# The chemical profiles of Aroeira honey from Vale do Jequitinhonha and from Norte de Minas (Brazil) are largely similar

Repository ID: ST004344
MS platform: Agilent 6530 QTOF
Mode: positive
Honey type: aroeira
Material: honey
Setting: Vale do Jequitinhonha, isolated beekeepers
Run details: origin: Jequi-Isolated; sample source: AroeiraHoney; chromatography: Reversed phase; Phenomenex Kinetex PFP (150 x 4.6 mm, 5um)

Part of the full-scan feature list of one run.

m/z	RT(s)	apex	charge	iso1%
265.101	694	1.3e3	-	-
419.160	694	1.3e3	-	-
159.082	694	1.2e3	-	-
143.108	694	1.1e3	-	-
291.197	694	9.4e2	-	-
295.115	694	8.8e2	-	-
329.172	695	3.0e3	-	-
325.037	695	3.0e3	-	-
185.117	695	2.9e3	-	-
135.081	695	2.7e3	-	-
157.123	695	2.3e3	-	-
407.125	695	2.3e3	-	-
609.262	695	1.8e3	1	58
387.191	695	1.6e3	-	-
505.211	695	1.5e3	1	45
481.111	695	1.4e3	-	-
443.161	695	1.3e3	-	-
231.053	695	1.3e3	-	-
194.074	695	1.2e3	-	-
195.120	695	1.2e3	-	-
389.188	695	1.1e3	-	-
647.232	695	1.1e3	-	-
391.139	695	1.0e3	-	-
368.072	695	1.0e3	-	-
142.948	695	8.8e2	-	-
385.158	695	8.8e2	-	-
171.101	695	2.3e3	-	-
153.022	695	2.2e3	-	-
459.129	695	2.1e3	-	-
513.142	695	1.6e3	-	-
453.112	695	1.5e3	-	-
367.130	695	1.3e3	-	-
279.157	695	1.1e3	-	-
244.034	695	1.1e3	-	-
441.297	695	9.2e2	-	-
337.128	695	8.9e2	-	-
240.137	696	2.9e3	-	-
212.091	696	2.8e3	-	-
153.091	696	2.2e3	-	-
361.116	696	1.8e3	-	-
277.100	696	1.2e3	-	-
284.059	696	1.2e3	-	-
316.956	696	9.7e2	-	-
207.137	696	9.3e2	-	-
393.298	696	2.5e3	-	-
303.146	696	1.6e3	-	-
348.119	696	1.4e3	-	-
149.114	696	1.1e3	-	-
163.119	696	1.1e3	-	-
309.087	696	9.5e2	-	-
257.133	697	3.0e3	-	-
229.142	697	2.8e3	-	-
279.087	697	1.6e3	-	-
325.119	697	1.0e3	-	-
489.234	697	1.0e3	-	-
289.092	697	8.9e2	-	-
152.015	697	8.7e2	-	-
641.334	697	1.7e3	-	-
373.182	697	1.7e3	-	-
119.086	697	1.2e3	-	-
149.059	698	2.6e3	-	-
349.097	698	2.3e3	-	-
281.100	698	2.2e3	-	-
317.155	698	9.2e2	-	-
363.118	698	1.3e3	-	-
153.135	698	1.1e3	-	-
151.116	698	9.9e2	-	-
221.119	698	9.6e2	-	-
191.106	699	1.9e3	-	-
269.101	699	1.6e3	-	-
473.833	699	1.4e3	-	-
114.092	699	1.2e3	-	-
331.166	699	1.1e3	-	-
323.145	699	1.0e3	-	-
379.283	699	9.0e2	-	-
273.172	699	1.6e3	-	-
209.113	700	1.3e3	-	-
158.060	700	1.1e3	-	-
237.106	700	1.1e3	-	-
330.171	700	1.0e3	-	-
172.206	700	9.6e2	-	-
223.131	700	2.7e3	-	-
337.119	700	2.1e3	-	-
261.105	700	2.0e3	-	-
216.983	700	1.1e3	-	-
207.032	700	1.1e3	-	-
382.148	700	1.0e3	-	-
223.095	700	1.0e3	-	-
197.082	700	1.0e3	-	-
261.101	701	1.6e3	-	-
331.104	701	1.5e3	-	-
532.297	701	1.5e3	-	-
133.102	701	1.3e3	-	-
315.111	701	1.1e3	-	-
114.953	701	9.6e2	-	-
151.029	701	9.4e2	-	-
381.085	701	9.2e2	-	-
345.145	701	9.1e2	-	-
195.092	701	2.2e3	-	-
243.120	701	2.1e3	-	-
181.055	701	1.6e3	-	-
217.082	701	1.5e3	-	-
124.113	701	9.7e2	-	-
137.096	701	8.9e2	-	-
244.942	702	1.8e3	-	-
277.136	702	1.7e3	-	-
450.214	702	1.6e3	-	-
280.153	702	1.3e3	-	-
128.141	702	1.2e3	-	-
137.963	702	1.1e3	-	-
170.995	702	1.0e3	-	-
112.007	702	1.0e3	-	-
286.145	702	2.3e3	-	-
373.185	702	1.5e3	-	-
186.149	702	1.5e3	-	-
217.104	702	1.3e3	-	-
234.150	702	1.2e3	-	-
287.146	702	9.8e2	-	-
161.096	702	9.4e2	-	-
406.218	703	3.1e3	2	48
318.124	703	2.4e3	-	-
391.282	703	1.2e3	-	-
411.157	703	1.1e3	-	-
137.059	703	1.0e3	-	-
216.978	703	8.8e2	-	-
410.152	703	2.0e3	-	-
363.109	703	1.4e3	-	-
432.189	703	1.2e3	-	-
353.100	703	1.1e3	-	-
309.123	703	1.1e3	-	-
163.039	704	1.6e3	-	-
455.181	704	1.6e3	-	-
133.063	704	1.0e3	-	-
137.964	704	9.3e2	-	-
335.608	704	1.4e3	-	-
279.158	704	1.3e3	-	-
445.797	705	2.8e3	-	-
331.172	705	1.7e3	-	-
265.023	705	1.2e3	-	-
130.065	705	9.7e2	-	-
473.828	705	9.1e2	-	-
268.065	705	2.2e3	-	-
446.797	705	1.4e3	-	-
163.074	705	1.1e3	-	-
271.116	705	1.1e3	-	-
162.115	705	1.1e3	-	-
126.970	705	1.0e3	-	-
134.893	705	1.0e3	-	-
104.108	705	9.4e2	-	-
443.801	705	9.0e2	-	-
142.123	706	1.6e3	-	-
336.107	706	1.4e3	-	-
217.102	706	1.1e3	-	-
281.177	706	1.5e3	-	-
311.109	706	1.4e3	-	-
270.122	706	1.4e3	-	-
325.127	706	1.1e3	-	-
307.114	706	1.0e3	-	-
654.241	707	1.6e3	-	-
331.110	707	1.4e3	-	-
245.081	707	1.3e3	-	-
337.125	707	1.2e3	-	-
361.096	707	1.1e3	-	-
255.057	707	1.1e3	-	-
355.173	707	9.4e2	-	-
495.096	707	2.5e3	-	-
328.074	707	2.1e3	-	-
633.265	707	1.9e3	-	-
469.151	707	1.6e3	-	-
261.043	707	1.3e3	-	-
391.288	707	1.1e3	-	-
253.075	707	1.1e3	-	-
221.117	707	1.1e3	-	-
108.055	707	1.0e3	-	-
179.068	707	9.9e2	-	-
309.130	708	3.1e3	-	-
262.238	708	2.9e3	-	-
379.106	708	2.5e3	1	29
175.024	708	2.4e3	-	-
363.121	708	2.3e3	-	-
469.155	708	2.3e3	-	-
211.088	708	2.2e3	-	-
232.028	708	2.1e3	-	-
217.053	708	2.0e3	-	-
194.975	708	1.8e3	-	-
329.070	708	1.7e3	-	-
414.270	708	1.5e3	-	-
233.073	708	1.4e3	-	-
235.062	708	1.4e3	-	-
313.174	708	1.2e3	-	-
359.019	708	1.2e3	-	-
638.247	708	1.2e3	-	-
685.360	708	1.1e3	-	-
335.145	708	1.1e3	-	-
361.222	708	1.1e3	-	-
193.071	708	9.1e2	-	-
179.105	708	8.9e2	-	-
386.110	708	8.9e2	-	-
309.206	708	8.8e2	-	-
321.125	708	2.9e3	-	-
107.050	708	2.9e3	-	-
616.265	708	2.2e3	1	42
133.101	708	2.0e3	-	-
354.175	708	1.4e3	-	-
221.028	708	1.3e3	-	-
285.131	708	1.1e3	-	-
364.133	708	1.1e3	-	-
361.217	708	1.0e3	-	-
123.044	708	9.7e2	-	-
453.175	708	9.7e2	-	-
138.100	708	9.3e2	-	-
151.039	708	9.1e2	-	-
273.000	708	9.0e2	-	-
353.127	708	8.8e2	-	-
237.111	709	2.7e3	-	-
369.151	709	1.8e3	-	-
165.054	709	1.2e3	-	-
361.146	709	1.0e3	-	-
376.202	709	9.9e2	-	-
234.208	709	9.1e2	-	-
207.032	709	9.0e2	-	-
277.140	709	8.9e2	-	-
355.084	709	8.8e2	-	-
163.114	709	1.8e3	-	-
185.115	709	1.5e3	-	-
281.045	709	1.2e3	-	-
317.125	709	1.2e3	-	-
311.137	709	1.0e3	-	-
281.136	709	1.0e3	-	-
417.199	709	9.9e2	-	-
359.134	709	9.5e2	-	-
181.123	710	2.7e3	-	-
315.105	710	2.5e3	-	-
289.101	710	2.4e3	-	-
149.097	710	1.8e3	-	-
243.156	710	1.8e3	-	-
153.127	710	1.7e3	-	-
303.145	710	1.6e3	-	-
151.112	710	1.5e3	-	-
210.151	710	1.5e3	-	-
295.115	710	1.1e3	-	-
111.044	710	2.5e3	-	-
253.108	710	1.6e3	-	-
139.074	710	9.8e2	-	-
299.057	710	9.2e2	-	-
137.060	711	2.9e3	-	-
264.103	711	2.9e3	-	-
316.116	711	1.8e3	-	-
283.114	711	1.3e3	-	-
111.087	711	1.3e3	-	-
149.115	711	1.2e3	-	-
263.124	711	1.1e3	-	-
282.112	711	1.0e3	-	-
167.106	711	1.0e3	-	-
454.202	711	1.3e3	-	-
281.173	711	1.1e3	-	-
211.062	711	1.0e3	-	-
128.144	711	1.0e3	-	-
104.107	711	1.0e3	-	-
134.892	711	1.0e3	-	-
235.095	712	1.2e3	-	-
336.102	712	9.8e2	-	-
292.199	712	9.4e2	-	-
273.222	712	8.6e2	-	-
449.791	712	1.6e3	-	-
317.117	712	1.5e3	-	-
382.148	712	1.2e3	-	-
136.022	712	1.2e3	-	-
201.018	712	1.0e3	-	-
229.143	712	9.9e2	-	-
412.173	712	9.5e2	-	-
204.889	712	8.7e2	-	-
270.152	713	1.3e3	-	-
368.070	713	1.3e3	-	-
119.087	713	1.2e3	-	-
170.996	713	1.1e3	-	-
151.074	713	9.4e2	-	-
348.124	713	2.7e3	-	-
255.121	713	1.2e3	-	-
137.097	713	1.0e3	-	-
294.133	713	9.9e2	-	-
152.904	713	8.8e2	-	-
264.170	713	8.6e2	-	-
253.141	714	3.1e3	-	-
279.064	714	2.0e3	-	-
275.119	714	1.1e3	-	-
265.023	714	1.1e3	-	-
233.078	714	1.1e3	-	-
163.075	714	1.0e3	-	-
207.031	714	9.5e2	-	-
337.119	714	1.6e3	-	-
421.075	714	1.3e3	-	-
269.105	714	1.2e3	-	-
274.085	714	9.5e2	-	-
213.149	715	2.8e3	-	-
102.128	715	2.8e3	-	-
245.077	715	1.5e3	-	-
349.095	715	1.2e3	-	-
198.126	715	1.0e3	-	-
153.092	715	1.0e3	-	-
279.060	715	2.2e3	-	-
363.109	715	1.4e3	-	-
350.234	715	1.3e3	-	-
132.102	715	1.1e3	-	-
136.077	715	1.1e3	-	-
243.117	715	9.4e2	-	-
287.150	715	8.8e2	-	-
249.110	716	3.4e3	-	-
150.127	716	1.7e3	-	-
261.046	716	1.1e3	-	-
116.931	716	1.1e3	-	-
455.181	716	2.0e3	-	-
122.129	716	1.4e3	-	-
477.823	716	1.4e3	-	-
427.142	716	1.3e3	-	-
279.161	716	1.2e3	-	-
162.112	716	9.7e2	-	-
201.122	717	1.4e3	-	-
119.085	717	1.3e3	-	-
309.200	717	1.1e3	-	-
133.100	717	8.7e2	-	-
352.098	717	1.6e3	-	-
261.129	717	1.4e3	-	-
382.155	717	1.1e3	-	-
116.976	717	1.1e3	-	-
281.047	717	1.0e3	-	-
265.141	717	9.9e2	-	-
179.142	717	9.2e2	-	-
220.112	718	1.7e3	-	-
143.063	718	1.2e3	-	-
193.159	718	1.1e3	-	-
194.118	718	1.0e3	-	-
349.191	718	1.0e3	-	-
130.066	718	9.2e2	-	-
405.166	718	9.2e2	-	-
132.081	718	3.4e3	-	-
297.110	718	2.9e3	-	-
305.129	718	2.5e3	1	29
348.087	718	2.0e3	-	-
221.117	718	1.2e3	-	-
267.161	718	1.2e3	-	-
421.213	718	1.1e3	-	-
167.034	718	1.1e3	-	-
164.928	718	1.1e3	-	-
148.037	718	9.8e2	-	-
243.031	718	9.8e2	-	-
450.243	719	2.6e3	-	-
149.059	719	2.3e3	-	-
251.161	719	1.7e3	-	-
237.109	719	1.5e3	-	-
397.142	719	1.4e3	-	-
349.091	719	1.1e3	-	-
207.102	719	1.0e3	-	-
289.126	719	9.4e2	-	-
239.124	719	9.0e2	-	-
234.152	719	8.7e2	-	-
121.029	719	2.7e3	-	-
476.216	719	1.4e3	-	-
149.094	719	1.3e3	-	-
147.079	719	1.2e3	-	-
261.042	719	1.0e3	-	-
313.128	720	2.6e3	1	34
297.240	720	2.2e3	-	-
110.975	720	2.1e3	-	-
335.141	720	1.9e3	-	-
123.117	720	1.5e3	-	-
391.284	720	1.5e3	-	-
176.985	720	1.4e3	-	-
265.027	720	1.3e3	-	-
200.107	720	1.1e3	-	-
144.101	720	1.1e3	-	-
353.247	720	1.6e3	-	-
161.060	720	1.6e3	-	-
241.089	720	1.4e3	-	-
153.090	720	1.2e3	-	-
363.112	720	1.2e3	-	-
295.159	720	9.0e2	-	-
233.135	720	8.7e2	-	-
353.243	721	2.3e3	-	-
223.131	721	1.6e3	-	-
428.159	721	1.5e3	-	-
273.134	721	1.5e3	-	-
170.154	721	1.4e3	-	-
120.081	721	1.4e3	-	-
313.175	721	1.3e3	-	-
351.139	721	1.2e3	-	-
135.117	721	1.1e3	-	-
299.150	721	1.0e3	-	-
162.116	721	9.5e2	-	-
369.062	721	2.2e3	-	-
158.190	721	1.9e3	-	-
287.146	721	1.5e3	-	-
273.177	721	1.1e3	-	-
281.043	721	1.0e3	-	-
120.954	721	1.0e3	-	-
473.831	721	9.5e2	-	-
431.192	721	9.5e2	-	-
271.117	721	9.5e2	-	-
146.062	721	9.3e2	-	-
127.073	721	9.0e2	-	-
